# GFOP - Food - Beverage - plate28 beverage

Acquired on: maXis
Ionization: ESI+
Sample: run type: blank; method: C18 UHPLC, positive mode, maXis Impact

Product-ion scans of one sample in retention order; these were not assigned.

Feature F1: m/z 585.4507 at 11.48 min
strong (>30%): 585.4500
medium (5-30%): 529.3851
weak (<5%): 558.0228 583.5045

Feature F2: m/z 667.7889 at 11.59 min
strong (>30%): 311.2955 667.7881
medium (5-30%): 312.3006
weak (<5%): 283.2650 665.4547 665.5323

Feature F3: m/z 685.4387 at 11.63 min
strong (>30%): 685.4344
medium (5-30%): 684.5652
weak (<5%): 685.5463

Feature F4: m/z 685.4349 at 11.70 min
strong (>30%): 685.4366
weak (<5%): 683.4281

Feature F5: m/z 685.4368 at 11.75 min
strong (>30%): 685.4368

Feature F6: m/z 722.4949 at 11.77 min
strong (>30%): 685.4363
medium (5-30%): 495.2664 551.3302 607.3920 663.4553 686.4404
weak (<5%): 496.2703 552.3344 608.3961 664.4576

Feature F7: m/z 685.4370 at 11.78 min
strong (>30%): 685.4372

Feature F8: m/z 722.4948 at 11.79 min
strong (>30%): 685.4368
medium (5-30%): 495.2664 551.3301 607.3912 663.4562 686.4406
weak (<5%): 496.2722 552.3319 608.3949 664.4576

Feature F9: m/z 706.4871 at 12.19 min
strong (>30%): 706.4842
medium (5-30%): 559.5203

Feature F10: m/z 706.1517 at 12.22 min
strong (>30%): 706.1486 706.4842
weak (<5%): 705.4713

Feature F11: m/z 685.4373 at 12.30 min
strong (>30%): 685.4383
weak (<5%): 216.0031 683.4305 683.6265

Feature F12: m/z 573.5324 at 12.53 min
strong (>30%): 573.5359
medium (5-30%): 195.9702

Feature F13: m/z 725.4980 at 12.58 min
strong (>30%): 685.4389 686.4421 725.4979
medium (5-30%): 687.4481 723.6134

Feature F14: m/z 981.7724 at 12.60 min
strong (>30%): 981.7744
medium (5-30%): 381.2604
weak (<5%): 699.5380 701.5375

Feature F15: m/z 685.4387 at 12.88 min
strong (>30%): 685.4376
weak (<5%): 101.8491 123.0402

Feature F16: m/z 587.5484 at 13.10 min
strong (>30%): 587.5490
weak (<5%): 107.9688

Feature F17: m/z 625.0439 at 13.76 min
strong (>30%): 622.0290
medium (5-30%): 540.0054 623.0323
weak (<5%): 393.9703 455.9860 475.9919 477.9893 558.0166
